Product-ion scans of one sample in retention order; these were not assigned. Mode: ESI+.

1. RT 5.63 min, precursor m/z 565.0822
33-100% | 371.0561
8-33% | 195.0353, 329.0103
0-8% | 116.9670, 268.9534, 311.0016, 353.0441, 565.0770

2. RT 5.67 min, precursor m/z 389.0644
33-100% | 195.0367
8-33% | 116.9683, 371.0581
0-8% | 134.9780, 152.9904, 329.0026, 389.0644

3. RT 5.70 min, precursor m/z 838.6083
33-100% | 780.5651
8-33% | 184.0718, 578.5280
0-8% | 753.5147, 778.4951, 803.5267, 808.4931

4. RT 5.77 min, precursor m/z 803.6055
33-100% | 219.1753, 220.1786
8-33% | 221.1815, 786.5342
0-8% | 203.1435, 204.1468, 730.4703, 785.5303, 800.9832

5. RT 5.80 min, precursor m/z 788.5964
33-100% | 730.5374
8-33% | 184.0733, 788.5974

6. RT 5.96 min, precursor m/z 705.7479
33-100% | 184.0739, 185.0768
8-33% | 186.0779
0-8% | 86.0972, 124.9998, 687.5724, 703.3217

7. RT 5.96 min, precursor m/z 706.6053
33-100% | 184.0735, 185.0768, 186.0779
0-8% | 187.0791, 688.5743, 704.3458

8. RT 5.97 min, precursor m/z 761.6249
33-100% | 703.5781
8-33% | 184.0742, 761.6266
0-8% | 685.5723

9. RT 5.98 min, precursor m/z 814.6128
33-100% | 756.5567
8-33% | 184.0732, 814.6094

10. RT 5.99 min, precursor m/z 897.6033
33-100% | 703.5770
8-33% | 184.0736, 897.6058

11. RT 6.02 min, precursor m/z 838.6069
33-100% | 780.5560
8-33% | 184.0734, 838.6078

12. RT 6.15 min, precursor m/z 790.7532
33-100% | 184.0736, 369.3532, 404.3892
8-33% | 649.5214, 731.4635, 732.5541, 780.5530, 782.5740
0-8% | 607.4705, 756.5543, 757.5523, 781.5579, 783.5812, 790.7462

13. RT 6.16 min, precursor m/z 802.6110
33-100% | 744.5507
8-33% | 184.0730, 219.1730, 619.4678, 743.4619
0-8% | 220.1779, 597.4869, 780.5519, 785.5284

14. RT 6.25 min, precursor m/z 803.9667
33-100% | 184.0743, 782.5686, 783.5734
8-33% | 784.5781
0-8% | 125.0009, 185.0771, 745.5579, 781.5574

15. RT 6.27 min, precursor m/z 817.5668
33-100% | 184.0729, 806.5670
8-33% | 759.5633, 769.4720, 807.5648, 808.5794, 809.5864
0-8% | 550.3404, 623.5046, 645.4718, 645.5072, 810.5502, 810.5907, 811.5829

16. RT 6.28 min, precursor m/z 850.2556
33-100% | 355.0721, 371.1073, 850.2480
8-33% | 429.0882, 445.1240, 815.2206
0-8% | 184.0776, 221.0817, 281.0510, 297.0801, 341.0271, 415.0356, 519.1305, 593.1382

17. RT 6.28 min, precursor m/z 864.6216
33-100% | 806.5703
8-33% | 184.0742, 864.6223

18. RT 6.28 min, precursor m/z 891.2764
33-100% | 184.0734, 806.5760, 832.5850, 891.2845
8-33% | 832.6082, 833.5695
0-8% | 59.0599, 59.0659, 833.6326

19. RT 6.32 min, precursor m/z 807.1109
33-100% | 184.0734
0-8% | 86.0978, 124.9998, 185.0761, 803.9786

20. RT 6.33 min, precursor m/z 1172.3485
33-100% | 758.5704, 780.5560, 782.5695, 804.5505, 1172.3462
8-33% | 184.0753, 745.4742, 770.5721, 783.5728, 806.5656, 828.5417
0-8% | 621.4899, 759.5633, 805.5374

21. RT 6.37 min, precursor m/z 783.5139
33-100% | 184.0729, 185.0760
8-33% | 781.0557
0-8% | 86.0977, 125.0002, 496.3401, 497.3426

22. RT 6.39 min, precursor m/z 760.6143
33-100% | 184.0730, 185.0762
8-33% | 186.0778, 758.1302
0-8% | 86.0976, 124.9999, 497.3417, 498.3468

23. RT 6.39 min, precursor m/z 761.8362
33-100% | 184.0735, 185.0765
8-33% | 186.0779
0-8% | 124.9997, 187.0805, 759.1349

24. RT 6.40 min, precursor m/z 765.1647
33-100% | 623.5062, 624.5057
8-33% | 184.0716, 579.5344
0-8% | 185.0797, 186.0788, 313.2768, 454.2890, 580.5186, 580.5399, 621.5231, 758.5494

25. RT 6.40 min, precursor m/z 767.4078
33-100% | 758.5695
8-33% | 184.0735, 759.5742

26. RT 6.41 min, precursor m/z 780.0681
33-100% | 184.0735, 758.5703, 759.5739, 760.5765
0-8% | 185.0763

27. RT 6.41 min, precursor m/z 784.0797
33-100% | 184.0734
8-33% | 185.0764
0-8% | 86.0977, 124.9997, 781.0593

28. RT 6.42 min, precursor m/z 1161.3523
33-100% | 758.5679, 782.5688
8-33% | 184.0724, 759.5707, 780.5487, 781.5470, 806.5721, 1161.3452
0-8% | 721.4619, 760.5646, 781.5866, 783.5702, 804.5580, 805.5528

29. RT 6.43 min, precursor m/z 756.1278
33-100% | 184.0745
0-8% | 86.1079, 104.1090, 124.9985, 185.0732, 733.5527, 734.5774, 735.5665

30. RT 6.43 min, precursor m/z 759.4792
33-100% | 184.0732, 185.0759
8-33% | 125.0000, 757.1364
0-8% | 86.0978, 166.0625, 184.9613, 496.3405, 497.3416, 503.3333, 576.5067

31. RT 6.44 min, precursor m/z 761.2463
33-100% | 184.0737
8-33% | 185.0766, 186.0777
0-8% | 86.0980, 125.0001, 758.1492, 759.5834

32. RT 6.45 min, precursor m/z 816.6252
33-100% | 758.5701
8-33% | 184.0736, 816.6204
0-8% | 782.5743, 806.5741, 808.5900

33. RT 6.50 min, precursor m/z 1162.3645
33-100% | 758.5704, 808.5854
8-33% | 184.0733, 759.5728, 782.5699, 783.5732, 784.5851
0-8% | 760.5785, 780.5519, 781.5536, 806.5698, 807.5720, 809.5884, 1162.3501

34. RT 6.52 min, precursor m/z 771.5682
33-100% | 758.5703, 771.5706
8-33% | 184.0732
0-8% | 125.0006, 185.0766, 478.3309, 496.3383, 502.3257, 575.5054, 580.5317, 759.5679, 759.5958, 760.5775, 761.6011

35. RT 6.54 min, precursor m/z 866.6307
33-100% | 808.5864
8-33% | 184.0737, 866.6396

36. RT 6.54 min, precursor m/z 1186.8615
33-100% | 758.5703, 780.5591, 782.5664, 784.5836, 806.5671, 807.5739, 808.5822, 809.5831, 1186.8549
8-33% | 184.0720, 759.5807, 781.5604, 785.5862, 830.5706

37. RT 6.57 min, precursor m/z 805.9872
33-100% | 184.0734, 784.5847, 785.5886
8-33% | 786.5936
0-8% | 185.0762, 622.4910, 746.4809, 747.5729, 758.5703, 759.5751, 760.5687, 782.5800, 783.5822

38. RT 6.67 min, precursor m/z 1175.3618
33-100% | 758.5693, 784.5858, 808.5856
8-33% | 184.0741, 759.5718, 766.5756, 782.5716, 785.5939, 806.5697, 807.5737, 1175.3662
0-8% | 772.5892, 773.5902, 780.5522

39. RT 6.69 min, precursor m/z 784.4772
33-100% | 184.0730
8-33% | 125.0001, 782.0711
0-8% | 86.0978, 184.8492, 184.9621, 185.0713, 185.1682, 496.3404, 522.3551, 601.5179, 766.5752

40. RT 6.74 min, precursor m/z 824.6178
33-100% | 766.5747, 824.6124
8-33% | 184.0734

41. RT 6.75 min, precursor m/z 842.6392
33-100% | 784.5867
8-33% | 184.0734, 842.6386

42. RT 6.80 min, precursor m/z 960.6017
33-100% | 766.5768
8-33% | 184.0734, 960.6041
0-8% | 601.5684, 768.5974, 810.6066, 925.6692, 943.6889

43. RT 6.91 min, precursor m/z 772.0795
33-100% | 184.0732, 760.5883, 761.5886
8-33% | 185.0768, 723.4929, 772.0766
0-8% | 186.0793, 577.5207, 599.5008, 600.5092, 724.4893, 762.5829, 763.5901, 766.5723

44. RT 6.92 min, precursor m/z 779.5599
33-100% | 779.5642
8-33% | 504.3487, 760.5829
0-8% | 184.0738, 391.2812, 478.3314, 577.5190, 596.5403, 638.4313, 638.5588, 651.4362, 720.5298, 739.4755, 761.5886

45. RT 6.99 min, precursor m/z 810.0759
33-100% | 184.0737
0-8% | 86.0976, 124.9998, 786.6001, 787.6069, 791.6430, 808.0048

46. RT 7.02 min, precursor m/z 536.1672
33-100% | 281.0510, 503.1104, 536.1674
8-33% | 299.0589, 326.9693, 341.0170, 415.0363, 519.1441
0-8% | 73.0482, 147.0639, 149.0458, 221.0851, 223.0658, 265.0193

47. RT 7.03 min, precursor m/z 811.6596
33-100% | 184.0730, 185.0761
8-33% | 809.0005
0-8% | 86.0978, 125.0002, 524.3702, 525.3730

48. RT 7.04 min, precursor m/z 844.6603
33-100% | 786.6011
8-33% | 184.0732, 844.6478

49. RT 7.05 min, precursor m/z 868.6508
33-100% | 810.6003
8-33% | 184.0730, 868.6532

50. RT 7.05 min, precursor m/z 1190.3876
33-100% | 786.6012, 808.5811, 810.5992, 1190.3898
8-33% | 184.0726, 760.5823, 787.6036, 809.5801
0-8% | 749.5111, 774.5989, 784.5893, 788.5981, 811.5973, 834.5848

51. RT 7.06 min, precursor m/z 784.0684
33-100% | 184.0734
0-8% | 124.9991, 185.0775, 760.5875, 761.5906, 762.5914, 763.5958, 765.6262

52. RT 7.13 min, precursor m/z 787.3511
33-100% | 184.0731
8-33% | 185.0761
0-8% | 86.0977, 125.0002, 524.3709, 525.3750, 784.0787, 785.0718

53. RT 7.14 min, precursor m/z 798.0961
33-100% | 184.0732, 786.6001, 787.6039
8-33% | 625.5167, 749.5123, 798.0913
0-8% | 124.9998, 185.0756, 502.3270, 603.5317, 626.5197, 750.5090, 788.6080, 789.6110

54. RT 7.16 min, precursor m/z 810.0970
33-100% | 184.0738
0-8% | 86.0980, 124.9999, 604.5396, 625.5131, 626.5214, 749.5135, 750.5161, 786.5999, 787.6036, 788.6115, 791.6442, 808.5862, 810.0911

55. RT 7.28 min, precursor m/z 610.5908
33-100% | 610.5891
8-33% | 59.0634, 575.4980
0-8% | 311.2544, 312.2629, 313.2656, 337.2752, 338.2790, 339.2831, 355.0680, 534.5255, 552.5387, 574.5006, 593.5052

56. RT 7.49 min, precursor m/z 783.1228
33-100% | 184.0733
8-33% | 602.5836, 760.5803, 762.6071, 764.6380
0-8% | 125.0005, 185.0749, 236.2410, 262.2542, 641.5707, 759.6326, 760.6299, 763.6227, 764.6573

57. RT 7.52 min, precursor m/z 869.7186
33-100% | 811.6657
8-33% | 184.0730, 811.5983, 869.7177
0-8% | 810.5955

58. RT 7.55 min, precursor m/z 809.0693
33-100% | 184.0726, 628.6001, 788.6149, 790.6530
8-33% | 262.2511, 264.2698, 610.5933, 625.5698, 749.5640, 762.5950, 789.6152
0-8% | 625.5191, 646.6144, 787.6057

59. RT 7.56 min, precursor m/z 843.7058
33-100% | 785.6531
8-33% | 184.0731, 843.6959

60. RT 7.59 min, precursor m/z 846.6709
33-100% | 788.6161
8-33% | 184.0735, 846.6609

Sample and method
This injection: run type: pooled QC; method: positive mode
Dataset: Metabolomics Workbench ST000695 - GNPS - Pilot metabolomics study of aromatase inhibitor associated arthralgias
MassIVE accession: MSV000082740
